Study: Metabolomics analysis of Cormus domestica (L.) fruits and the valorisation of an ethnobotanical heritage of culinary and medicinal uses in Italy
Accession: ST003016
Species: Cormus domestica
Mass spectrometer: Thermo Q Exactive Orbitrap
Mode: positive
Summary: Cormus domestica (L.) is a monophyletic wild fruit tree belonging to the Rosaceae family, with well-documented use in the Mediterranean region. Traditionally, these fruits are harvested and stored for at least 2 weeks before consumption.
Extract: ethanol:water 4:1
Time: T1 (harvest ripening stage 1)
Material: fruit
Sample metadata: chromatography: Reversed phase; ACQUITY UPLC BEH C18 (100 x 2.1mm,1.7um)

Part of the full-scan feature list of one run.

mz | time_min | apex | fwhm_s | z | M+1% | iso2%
219.0263 | 0.77 | 6.5e6 | 1 | - | - | -
383.1156 | 0.77 | 1.4e6 | 2 | - | - | -
280.9953 | 0.77 | 1.3e6 | 57 | - | - | -
287.9898 | 0.77 | 1.2e6 | 1 | - | - | -
221.0418 | 0.77 | 1.2e6 | 1 | - | - | -
279.9874 | 0.77 | 1.0e6 | 70 | - | - | -
141.0180 | 0.78 | 1.0e6 | 5 | - | - | -
261.0942 | 0.80 | 2.9e6 | 10 | - | - | -
247.0784 | 0.82 | 3.6e6 | 12 | - | - | -
115.0388 | 0.83 | 9.9e6 | 3 | - | - | -
113.0595 | 0.85 | 2.1e6 | 7 | - | - | -
121.9660 | 0.87 | 1.6e6 | 121 | - | - | -
288.9891 | 0.87 | 1.1e6 | 13 | - | - | -
180.1016 | 0.88 | 5.6e6 | 5 | 1 | 11 | -
138.0911 | 0.88 | 1.1e6 | 8 | - | - | -
265.0228 | 0.89 | 1.8e6 | 82 | - | - | -
257.0628 | 0.89 | 1.2e6 | 6 | - | - | -
152.0704 | 0.90 | 3.2e6 | 11 | - | - | -
233.1492 | 0.91 | 1.3e6 | 9 | - | - | -
149.0443 | 0.92 | 2.6e6 | 8 | - | - | -
232.9965 | 0.92 | 1.0e6 | 4 | - | - | -
166.0707 | 0.93 | 2.9e6 | 7 | - | - | -
283.2630 | 0.93 | 2.4e6 | 150 | 1 | 21 | -
257.2472 | 0.93 | 1.5e6 | 115 | 1 | 17 | -
179.0701 | 0.93 | 1.5e6 | 141 | - | - | -
115.0388 | 0.93 | 8.9e6 | 3 | - | - | -
254.1595 | 0.94 | 4.3e6 | 13 | 1 | 12 | -
115.0388 | 0.96 | 8.3e6 | 69 | - | - | -
301.0891 | 0.96 | 1.6e6 | 18 | - | - | -
169.0129 | 0.96 | 1.2e6 | 5 | - | - | -
191.0912 | 1.01 | 1.3e6 | 12 | - | - | -
168.0877 | 1.02 | 1.5e6 | 6 | - | - | -
284.0987 | 1.04 | 1.9e6 | 6 | - | - | -
152.0704 | 1.05 | 1.7e6 | 1 | - | - | -
86.0963 | 1.07 | 4.8e6 | 9 | 1 | 6 | -
133.1050 | 1.07 | 3.0e6 | 9 | 1 | 7 | -
293.0541 | 1.10 | 1.2e6 | 12 | - | - | -
247.0576 | 1.11 | 1.5e6 | 13 | - | - | -
315.1047 | 1.13 | 7.8e6 | 7 | 1 | 13 | -
131.0701 | 1.13 | 3.7e6 | 11 | 1 | 6 | -
320.1337 | 1.15 | 1.7e6 | 15 | 1 | 16 | -
144.1017 | 1.16 | 1.6e6 | 9 | - | - | -
124.0755 | 1.16 | 1.4e6 | 7 | - | - | -
152.0704 | 1.18 | 3.9e6 | 9 | 1 | 8 | -
294.1545 | 1.19 | 1.8e6 | 13 | - | - | -
271.2629 | 1.25 | 1.6e6 | 131 | - | - | -
203.1388 | 1.26 | 1.5e6 | 8 | - | - | -
202.1071 | 1.29 | 1.7e6 | 19 | - | - | -
275.1099 | 1.30 | 7.9e6 | 11 | 1 | 11 | -
169.0468 | 1.33 | 3.6e6 | 12 | 1 | 7 | -
172.9922 | 1.34 | 1.4e6 | 115 | - | - | -
189.1231 | 1.35 | 1.5e6 | 9 | 1 | 19 | -
173.0780 | 1.40 | 1.6e6 | 19 | - | - | -
120.9807 | 1.41 | 1.9e6 | 52 | - | - | -
325.0891 | 1.45 | 8.2e6 | 22 | 1 | 15 | 2
139.0388 | 1.53 | 1.7e6 | 24 | - | - | -
323.0734 | 1.55 | 1.1e6 | 7 | - | - | -
206.0445 | 1.57 | 1.8e6 | 126 | - | - | -
232.0869 | 1.57 | 1.0e6 | 7 | - | - | -
254.1595 | 1.59 | 1.1e6 | 8 | - | - | -
177.9557 | 1.59 | 1.0e6 | 117 | - | - | -
201.1093 | 1.67 | 1.3e6 | 7 | - | - | -
121.0074 | 1.69 | 1.0e6 | 124 | - | - | -
150.9686 | 1.73 | 2.1e6 | 124 | - | - | -
120.9807 | 1.73 | 1.9e6 | 6 | - | - | -
141.0544 | 1.74 | 1.0e6 | 225 | - | - | -
120.9806 | 1.76 | 1.7e6 | 1 | - | - | -
148.9756 | 1.79 | 1.2e6 | 122 | - | - | -
102.9701 | 1.80 | 3.8e6 | 124 | - | - | -
244.2017 | 1.82 | 1.8e6 | 7 | - | - | -
130.9649 | 1.88 | 1.0e6 | 4 | - | - | -
125.0596 | 1.88 | 2.1e6 | 13 | 1 | 11 | -
183.0626 | 1.89 | 7.1e6 | 12 | 1 | 7 | -
143.0701 | 1.90 | 1.2e6 | 14 | - | - | -
130.9649 | 1.92 | 1.0e6 | 5 | - | - | -
136.1119 | 1.95 | 3.5e6 | 16 | 1 | 9 | -
120.9807 | 1.95 | 1.9e6 | 13 | - | - | -
120.0807 | 1.98 | 8.1e6 | 11 | 1 | 9 | -
167.0894 | 1.98 | 2.3e6 | 11 | - | - | -
159.9689 | 1.98 | 1.4e6 | 126 | - | - | -
144.9973 | 2.01 | 1.1e6 | 112 | - | - | -
329.1204 | 2.01 | 1.0e6 | 9 | - | - | -
138.0912 | 2.05 | 7.0e6 | 9 | 1 | 9 | -
161.9694 | 2.06 | 1.2e6 | 124 | - | - | -
113.9635 | 2.06 | 1.2e6 | 120 | - | - | -
130.9649 | 2.07 | 1.0e6 | 3 | - | - | -
187.0078 | 2.08 | 1.1e6 | 128 | - | - | -
111.0231 | 2.13 | 1.5e6 | 122 | - | - | -
141.9584 | 2.18 | 2.9e6 | 127 | - | - | -
159.0129 | 2.18 | 2.7e6 | 122 | - | - | -
130.9649 | 2.18 | 1.1e6 | 4 | - | - | -
149.9608 | 2.18 | 2.8e6 | 120 | - | - | -
172.9766 | 2.20 | 2.4e6 | 122 | - | - | -
174.0523 | 2.21 | 1.3e6 | 8 | - | - | -
134.0598 | 2.21 | 2.2e6 | 9 | - | - | -
143.9588 | 2.22 | 1.1e6 | 127 | - | - | -
130.9649 | 2.22 | 9.9e5 | 5 | - | - | -
339.0684 | 2.23 | 1.2e6 | 8 | - | - | -
120.9806 | 2.24 | 1.7e6 | 2 | - | - | -
334.1129 | 2.25 | 1.0e6 | 7 | - | - | -
155.0337 | 2.25 | 1.5e6 | 17 | - | - | -
184.9852 | 2.31 | 1.1e6 | 126 | - | - | -
311.0735 | 2.33 | 1.4e6 | 6 | 1 | 15 | -
120.9807 | 2.35 | 1.8e6 | 7 | - | - | -
215.0886 | 2.36 | 1.1e6 | 14 | - | - | -
158.1537 | 2.43 | 2.4e6 | 293 | - | - | -
164.0632 | 2.45 | 1.3e6 | 11 | - | - | -
339.1048 | 2.47 | 4.8e6 | 6 | 1 | 16 | -
137.0596 | 2.47 | 3.5e6 | 7 | 1 | 9 | -
143.0337 | 2.47 | 3.2e6 | 32 | - | - | -
120.9807 | 2.47 | 1.7e6 | 3 | - | - | -
89.0232 | 2.49 | 2.3e6 | 10 | - | - | -
207.0238 | 2.49 | 1.5e6 | 9 | - | - | -
116.9857 | 2.50 | 4.5e6 | 107 | - | - | -
247.0123 | 2.50 | 3.0e6 | 11 | 1 | 9 | -
261.9769 | 2.50 | 2.1e6 | 10 | - | - | -
140.0680 | 2.50 | 1.6e6 | 21 | - | - | -
182.0334 | 2.50 | 1.4e6 | 8 | - | - | -
262.9849 | 2.50 | 1.4e6 | 10 | - | - | -
201.0158 | 2.50 | 1.0e6 | 10 | - | - | -
355.0997 | 2.55 | 6.5e6 | 6 | 1 | 16 | 3
171.0651 | 2.56 | 2.2e6 | 5 | 1 | 9 | -
146.0599 | 2.57 | 1.9e6 | 7 | - | - | -
120.9807 | 2.58 | 1.5e6 | 11 | - | - | -
203.1389 | 2.62 | 1.1e6 | 7 | - | - | -
119.0188 | 2.63 | 1.9e6 | 125 | - | - | -
178.1224 | 2.64 | 1.6e6 | 19 | 1 | 12 | -
157.0834 | 2.65 | 1.2e6 | 9 | - | - | -
222.1486 | 2.66 | 2.7e6 | 5 | - | - | -
220.1178 | 2.66 | 7.9e6 | 11 | 1 | 10 | -
116.9858 | 2.66 | 5.7e6 | 11 | - | - | -
242.0996 | 2.66 | 4.0e6 | 6 | 1 | 10 | -
348.1285 | 2.66 | 2.2e6 | 5 | 1 | 16 | -
160.9597 | 2.66 | 1.0e6 | 125 | - | - | -
169.0494 | 2.67 | 2.8e6 | 6 | 1 | 9 | -
181.9869 | 2.68 | 1.6e6 | 126 | - | - | -
359.1309 | 2.72 | 2.6e6 | 3 | 1 | 16 | -
139.0752 | 2.72 | 1.4e6 | 12 | - | - | -
144.9820 | 2.73 | 1.0e6 | 117 | - | - | -
111.0439 | 2.73 | 6.2e6 | 9 | 1 | 7 | -
323.1098 | 2.74 | 2.5e6 | 4 | 1 | 17 | -
120.9807 | 2.77 | 1.2e6 | 6 | - | - | -
211.0937 | 2.77 | 1.3e6 | 10 | - | - | -
347.0948 | 2.78 | 2.1e6 | 3 | 1 | 14 | -
231.0836 | 2.78 | 1.2e6 | 6 | - | - | -
455.0263 | 2.80 | 1.5e6 | 12 | - | - | -
261.1443 | 2.80 | 1.2e6 | 4 | - | - | -
371.1158 | 2.81 | 1.4e6 | 6 | - | - | -
206.1385 | 2.81 | 1.1e6 | 4 | - | - | -
463.0208 | 2.82 | 1.1e6 | 12 | - | - | -
398.1442 | 2.82 | 6.2e6 | 5 | - | - | -
217.1043 | 2.83 | 3.0e6 | 6 | 1 | 11 | -
179.0336 | 2.84 | 3.2e6 | 10 | - | - | -
195.1226 | 2.84 | 2.1e6 | 12 | - | - | -
163.0470 | 2.84 | 1.7e6 | 3 | - | - | -
375.0683 | 2.84 | 1.0e7 | 7 | 1 | 20 | -
370.1129 | 2.84 | 9.0e6 | 7 | - | - | -
193.0705 | 2.84 | 4.2e6 | 11 | - | - | -
354.0895 | 2.84 | 2.8e6 | 11 | - | - | -
157.0494 | 2.84 | 1.3e6 | 13 | - | - | -
399.1477 | 2.84 | 1.3e6 | 5 | - | - | -
345.1301 | 2.86 | 1.1e6 | 3 | - | - | -
318.1546 | 2.87 | 3.1e6 | 4 | 1 | 18 | -
138.0912 | 2.87 | 1.0e6 | 5 | - | - | -
115.0388 | 2.87 | 3.5e6 | 3 | - | - | -
194.1174 | 2.87 | 2.6e6 | 27 | - | - | -
136.1119 | 2.87 | 2.5e6 | 6 | - | - | -
125.0959 | 2.87 | 1.2e6 | 9 | - | - | -
226.5465 | 2.89 | 1.2e6 | 11 | 2 | 21 | -
183.0987 | 2.90 | 3.6e6 | 7 | - | - | -
143.1065 | 2.90 | 2.9e6 | 8 | 1 | 10 | -
161.1170 | 2.90 | 2.2e6 | 8 | 1 | 11 | -
454.0187 | 2.90 | 2.0e6 | 12 | - | - | -
206.1749 | 2.90 | 1.5e6 | 7 | - | - | -
374.5769 | 2.90 | 1.1e6 | 11 | - | - | -
107.0854 | 2.91 | 1.1e6 | 8 | - | - | -
115.0388 | 2.92 | 3.2e6 | 4 | - | - | -
374.0754 | 2.93 | 2.9e6 | 11 | 1 | 9 | -
726.2235 | 2.93 | 2.1e6 | 5 | 1 | 33 | -
371.0970 | 2.93 | 3.5e6 | 11 | - | - | -
551.1227 | 2.93 | 2.1e6 | 11 | 2 | 57 | -
729.1633 | 2.93 | 2.0e6 | 11 | 1 | 31 | -
117.0333 | 2.93 | 1.9e6 | 10 | - | - | -
373.1128 | 2.93 | 1.6e6 | 4 | 1 | 21 | -
226.1282 | 2.93 | 1.2e6 | 12 | - | - | -
177.0543 | 2.93 | 9.9e5 | 6 | - | - | -
393.0577 | 2.94 | 4.7e6 | 11 | 1 | 17 | 6
728.1706 | 2.94 | 2.1e6 | 4 | 2 | 63 | -
89.0382 | 2.94 | 1.7e6 | 6 | - | - | -
145.0281 | 2.94 | 1.7e6 | 5 | - | - | -
107.0490 | 2.94 | 1.4e6 | 10 | - | - | -
385.1126 | 2.94 | 1.4e6 | 11 | - | - | -
238.1071 | 2.95 | 1.2e6 | 5 | - | - | -
168.0653 | 2.95 | 1.3e6 | 7 | - | - | -
216.1228 | 2.96 | 2.3e6 | 8 | - | - | -
439.0545 | 2.96 | 1.4e6 | 13 | 1 | 21 | -
303.1048 | 2.96 | 2.0e6 | 6 | 1 | 12 | -
334.1493 | 2.96 | 2.0e6 | 8 | 1 | 14 | -
369.1151 | 2.97 | 1.5e6 | 5 | - | - | -
211.0573 | 2.97 | 1.3e6 | 7 | - | - | -
339.1047 | 2.97 | 2.4e6 | 3 | 1 | 15 | -
171.0623 | 2.97 | 1.0e6 | 3 | - | - | -
337.0891 | 2.99 | 3.5e6 | 3 | 1 | 14 | -
157.0833 | 2.99 | 3.3e6 | 7 | 1 | 6 | -
120.9807 | 2.99 | 1.2e6 | 48 | - | - | -
116.9858 | 3.00 | 7.6e6 | 4 | - | - | -
332.1336 | 3.00 | 2.8e6 | 9 | 1 | 16 | -
116.9858 | 3.03 | 7.5e6 | 1 | - | - | -
180.1016 | 3.03 | 1.1e6 | 9 | - | - | -
214.0707 | 3.04 | 1.0e6 | 7 | - | - | -
153.0520 | 3.05 | 7.2e6 | 5 | 1 | 7 | -
113.0596 | 3.05 | 6.8e6 | 6 | 1 | 7 | -
149.0024 | 3.05 | 2.1e6 | 202 | - | - | -
131.0701 | 3.05 | 1.3e6 | 6 | - | - | -
209.0892 | 3.08 | 1.0e6 | 6 | - | - | -
222.1486 | 3.08 | 2.2e6 | 3 | 1 | 13 | -
143.1065 | 3.09 | 1.2e6 | 13 | - | - | -
183.0988 | 3.10 | 3.3e6 | 6 | 1 | 8 | -
98.9840 | 3.10 | 1.1e6 | 91 | - | - | -
116.9858 | 3.10 | 8.1e6 | 5 | - | - | -
141.0908 | 3.11 | 6.1e6 | 5 | 1 | 9 | -
224.1278 | 3.12 | 1.0e6 | 6 | - | - | -
325.0916 | 3.13 | 5.3e6 | 7 | 1 | 17 | -
246.1698 | 3.13 | 3.9e6 | 6 | 1 | 13 | -
123.0803 | 3.13 | 2.2e6 | 8 | 1 | 10 | -
223.0938 | 3.14 | 3.3e6 | 6 | 1 | 14 | -
183.1018 | 3.14 | 2.2e6 | 3 | 1 | 11 | -
253.1520 | 3.15 | 2.6e6 | 4 | 1 | 10 | -
231.1701 | 3.15 | 2.3e6 | 8 | 1 | 12 | -
272.1966 | 3.15 | 1.2e6 | 3 | - | - | -
116.9858 | 3.15 | 8.6e6 | 2 | - | - | -
125.0596 | 3.15 | 1.9e6 | 6 | - | - | -
187.0965 | 3.17 | 1.7e6 | 6 | - | - | -
232.1541 | 3.17 | 5.9e6 | 5 | 1 | 12 | -
204.1229 | 3.17 | 5.7e6 | 5 | 1 | 9 | -
109.0647 | 3.17 | 3.1e6 | 5 | 1 | 7 | -
225.0521 | 3.17 | 1.1e6 | 5 | - | - | -
116.9858 | 3.18 | 9.0e6 | 2 | - | - | -
163.9764 | 3.18 | 8.8e6 | 123 | - | - | -
179.0672 | 3.18 | 2.6e6 | 5 | 1 | 9 | -
367.1497 | 3.18 | 2.5e6 | 6 | 1 | 17 | -
158.9629 | 3.18 | 1.7e6 | 201 | - | - | -
168.0654 | 3.18 | 1.1e6 | 6 | - | - | -
97.0647 | 3.18 | 1.0e6 | 6 | - | - | -
183.0988 | 3.19 | 1.1e6 | 4 | - | - | -
102.0912 | 3.20 | 4.9e6 | 4 | 1 | 6 | -
226.1911 | 3.20 | 1.6e6 | 3 | - | - | -
157.0494 | 3.21 | 1.0e6 | 7 | - | - | -
116.9858 | 3.22 | 8.9e6 | 2 | - | - | -
146.0599 | 3.22 | 2.1e6 | 5 | - | - | -
243.0473 | 3.22 | 2.1e6 | 5 | 1 | 11 | -
104.9632 | 3.22 | 1.8e6 | 86 | - | - | -
144.0806 | 3.22 | 1.0e6 | 5 | - | - | -
227.0788 | 3.23 | 3.1e6 | 5 | 1 | 12 | -
159.0915 | 3.23 | 1.5e6 | 5 | - | - | -
118.0650 | 3.23 | 1.2e6 | 5 | - | - | -
309.0942 | 3.25 | 1.3e6 | 5 | - | - | -
116.9858 | 3.25 | 9.2e6 | 3 | - | - | -
383.0945 | 3.25 | 2.3e6 | 6 | 1 | 15 | -
165.0545 | 3.26 | 1.8e6 | 5 | - | - | -
147.0439 | 3.26 | 1.2e6 | 6 | - | - | -
83.0854 | 3.27 | 2.3e6 | 5 | 1 | 6 | -
140.0680 | 3.27 | 1.7e6 | 57 | - | - | -
101.0960 | 3.28 | 1.1e6 | 5 | - | - | -
135.1014 | 3.29 | 1.3e6 | 5 | - | - | -
116.9858 | 3.29 | 9.1e6 | 2 | - | - | -
157.0833 | 3.29 | 3.7e6 | 5 | 1 | 7 | -
133.0646 | 3.32 | 2.3e6 | 6 | 1 | 10 | -
241.1043 | 3.32 | 1.1e6 | 11 | - | - | -
157.0858 | 3.33 | 2.3e6 | 5 | 1 | 9 | -
220.1541 | 3.33 | 1.9e6 | 5 | - | - | -
97.0647 | 3.33 | 1.1e6 | 5 | - | - | -
163.1327 | 3.33 | 7.5e6 | 7 | 1 | 8 | -
208.1905 | 3.33 | 1.1e6 | 7 | - | - | -
116.9858 | 3.35 | 9.4e6 | 3 | - | - | -
236.1642 | 3.36 | 4.5e6 | 6 | 1 | 16 | -
173.0286 | 3.36 | 4.1e6 | 151 | - | - | -
109.1011 | 3.37 | 8.3e6 | 6 | 1 | 9 | -
116.9858 | 3.38 | 9.8e6 | 2 | - | - | -
229.1044 | 3.38 | 1.2e6 | 5 | - | - | -
231.1701 | 3.40 | 2.5e6 | 5 | 1 | 11 | -
301.1256 | 3.40 | 1.8e6 | 5 | - | - | -
347.1674 | 3.40 | 1.6e6 | 7 | - | - | -
141.0884 | 3.41 | 1.3e6 | 4 | - | - | -
136.0731 | 3.42 | 4.4e6 | 4 | 1 | 8 | -
83.0854 | 3.42 | 2.6e6 | 4 | 1 | 8 | -
116.9858 | 3.44 | 1.0e7 | 5 | - | - | -
143.0337 | 3.44 | 2.3e6 | 5 | - | - | -
181.0831 | 3.44 | 1.8e6 | 5 | - | - | -
353.1204 | 3.44 | 1.3e6 | 5 | - | - | -
251.0887 | 3.44 | 1.5e6 | 4 | - | - | -
274.1647 | 3.45 | 1.0e6 | 4 | - | - | -
165.0544 | 3.48 | 1.2e6 | 2 | - | - | -
119.0490 | 3.51 | 2.3e6 | 4 | 1 | 8 | -
165.0546 | 3.51 | 1.4e6 | 3 | - | - | -
179.0702 | 3.51 | 4.7e6 | 5 | 1 | 11 | -
699.1893 | 3.51 | 1.1e6 | 3 | 1 | 31 | -
213.0730 | 3.52 | 1.5e6 | 4 | - | - | -
323.1100 | 3.53 | 5.2e6 | 4 | 1 | 14 | -
303.1413 | 3.53 | 3.0e6 | 4 | 1 | 15 | -
318.1546 | 3.53 | 1.9e6 | 4 | 1 | 14 | -
195.0988 | 3.53 | 1.3e6 | 4 | - | - | -
367.0997 | 3.53 | 2.5e6 | 4 | 1 | 16 | -
345.1178 | 3.53 | 1.9e6 | 5 | 1 | 17 | -
275.1099 | 3.53 | 1.8e6 | 5 | 1 | 12 | -
261.1307 | 3.55 | 4.2e6 | 5 | 1 | 11 | -
239.1487 | 3.55 | 2.3e6 | 5 | 1 | 10 | -
143.0337 | 3.55 | 2.2e6 | 13 | - | - | -
284.2066 | 3.55 | 1.3e6 | 5 | - | - | -
171.0651 | 3.55 | 2.2e6 | 5 | 1 | 10 | -
193.0469 | 3.55 | 1.3e6 | 4 | - | - | -
145.0494 | 3.56 | 9.9e6 | 130 | - | - | -
377.0840 | 3.57 | 3.0e6 | 4 | 1 | 20 | -
355.1021 | 3.57 | 1.1e6 | 4 | 1 | 21 | -
229.1544 | 3.57 | 1.2e6 | 11 | - | - | -
195.0652 | 3.58 | 3.8e6 | 5 | - | - | -
541.1525 | 3.59 | 2.6e6 | 5 | 1 | 25 | -
536.1971 | 3.59 | 1.5e6 | 3 | 1 | 25 | -
177.0545 | 3.59 | 1.1e6 | 5 | - | - | -
141.0908 | 3.60 | 1.9e6 | 6 | 1 | 10 | -
204.1230 | 3.60 | 9.7e6 | 4 | 1 | 9 | -
337.1255 | 3.60 | 5.8e6 | 4 | 1 | 17 | -
332.1702 | 3.60 | 1.6e6 | 4 | 1 | 16 | -
225.0521 | 3.60 | 1.1e6 | 4 | - | - | -
187.0964 | 3.61 | 2.1e6 | 4 | 1 | 11 | -
123.0803 | 3.61 | 1.7e6 | 5 | - | - | -
109.0647 | 3.61 | 3.1e6 | 4 | 1 | 8 | -
427.1571 | 3.64 | 1.1e6 | 3 | 1 | 17 | -
195.0625 | 3.65 | 5.7e6 | 4 | 1 | 9 | -
173.0809 | 3.65 | 2.8e6 | 4 | 1 | 9 | -
190.1072 | 3.65 | 1.4e6 | 4 | - | - | -
155.0701 | 3.65 | 2.1e6 | 4 | 1 | 10 | -
446.1779 | 3.65 | 2.0e6 | 3 | 1 | 20 | -
421.1676 | 3.67 | 2.1e6 | 4 | 1 | 20 | -
305.0654 | 3.68 | 8.5e6 | 4 | 1 | 17 | -
489.1000 | 3.68 | 3.8e6 | 5 | 1 | 24 | -
309.0943 | 3.68 | 2.1e6 | 4 | 1 | 15 | -
287.0548 | 3.68 | 1.9e6 | 4 | 1 | 17 | -
609.1599 | 3.68 | 1.6e6 | 4 | 1 | 37 | -
361.1102 | 3.68 | 1.0e6 | 4 | - | - | -
357.2857 | 3.68 | 5.0e6 | 4 | 1 | 20 | -
145.0857 | 3.68 | 2.4e6 | 4 | - | - | -
354.0874 | 3.68 | 1.9e6 | 4 | 1 | 17 | -
251.0887 | 3.69 | 1.9e6 | 4 | 1 | 13 | -
365.0840 | 3.70 | 4.4e6 | 11 | - | - | -
231.1701 | 3.70 | 3.8e6 | 4 | 1 | 12 | -
127.0752 | 3.70 | 3.1e6 | 7 | - | - | -
167.0675 | 3.70 | 2.9e6 | 3 | 1 | 8 | -
239.0887 | 3.71 | 1.3e6 | 9 | - | - | -
281.1470 | 3.71 | 2.7e6 | 4 | 1 | 13 | -
259.1650 | 3.71 | 1.5e6 | 4 | 1 | 15 | -
171.0652 | 3.71 | 1.4e6 | 5 | - | - | -
283.1626 | 3.71 | 1.1e6 | 6 | - | - | -
243.1701 | 3.72 | 5.7e6 | 5 | 1 | 12 | -
265.1521 | 3.72 | 4.0e6 | 5 | 1 | 13 | -
297.1783 | 3.72 | 3.8e6 | 6 | 1 | 14 | -
195.0653 | 3.73 | 1.8e6 | 7 | - | - | -
379.0996 | 3.73 | 1.4e6 | 4 | 1 | 17 | -
347.1310 | 3.75 | 1.3e6 | 4 | - | - | -
259.1150 | 3.75 | 2.8e6 | 3 | 1 | 11 | -
323.0735 | 3.75 | 2.4e6 | 3 | 1 | 15 | -
346.1493 | 3.75 | 1.1e6 | 4 | - | - | -
294.1787 | 3.76 | 5.3e6 | 4 | 1 | 14 | -
123.0439 | 3.76 | 3.0e6 | 4 | 1 | 9 | -
272.1967 | 3.76 | 2.6e6 | 4 | 1 | 15 | -
139.0388 | 3.76 | 1.5e6 | 5 | - | - | -
163.0388 | 3.76 | 1.0e7 | 4 | 1 | 10 | -
353.1204 | 3.76 | 1.4e6 | 4 | - | - | -
233.0782 | 3.76 | 1.0e6 | 3 | - | - | -
377.0840 | 3.78 | 9.3e6 | 4 | 1 | 18 | 2
143.0337 | 3.78 | 2.0e6 | 3 | - | - | -
303.1412 | 3.78 | 2.8e6 | 4 | 1 | 10 | -
181.0494 | 3.78 | 2.2e6 | 4 | 1 | 11 | -
579.1493 | 3.80 | 7.8e6 | 4 | 1 | 33 | 7
601.1312 | 3.80 | 1.3e6 | 4 | 1 | 36 | -
141.0884 | 3.80 | 3.7e6 | 3 | 1 | 8 | -
83.0854 | 3.80 | 3.2e6 | 3 | 1 | 6 | -
351.1048 | 3.82 | 8.0e6 | 4 | 1 | 18 | -
143.0337 | 3.82 | 2.0e6 | 5 | - | - | -
435.1833 | 3.82 | 1.3e6 | 4 | - | - | -
225.0729 | 3.83 | 2.1e6 | 4 | 1 | 10 | -
238.0708 | 3.84 | 1.0e6 | 3 | - | - | -
195.0623 | 3.85 | 1.7e6 | 3 | - | - | -
155.0701 | 3.85 | 1.5e6 | 4 | - | - | -
173.0807 | 3.85 | 1.2e6 | 3 | - | - | -
199.0574 | 3.85 | 1.2e6 | 4 | - | - | -
317.1355 | 3.86 | 2.4e6 | 4 | 1 | 13 | -
571.1630 | 3.86 | 2.2e6 | 4 | 1 | 27 | -
220.1541 | 3.87 | 7.5e6 | 4 | 1 | 9 | -
323.1099 | 3.87 | 5.9e6 | 4 | 1 | 17 | -
157.0858 | 3.87 | 4.6e6 | 3 | 1 | 9 | -
115.0752 | 3.87 | 3.3e6 | 4 | 1 | 8 | -
209.1534 | 3.87 | 1.6e6 | 4 | 1 | 13 | -
97.0647 | 3.87 | 1.5e6 | 4 | - | - | -
213.0521 | 3.87 | 1.2e6 | 3 | - | - | -
362.1441 | 3.87 | 2.6e6 | 3 | 1 | 19 | -
367.0996 | 3.88 | 3.7e6 | 3 | 1 | 17 | -
99.0803 | 3.88 | 1.5e6 | 10 | - | - | -
391.0996 | 3.89 | 7.1e6 | 4 | 1 | 19 | -
265.1044 | 3.89 | 1.4e6 | 10 | - | - | -
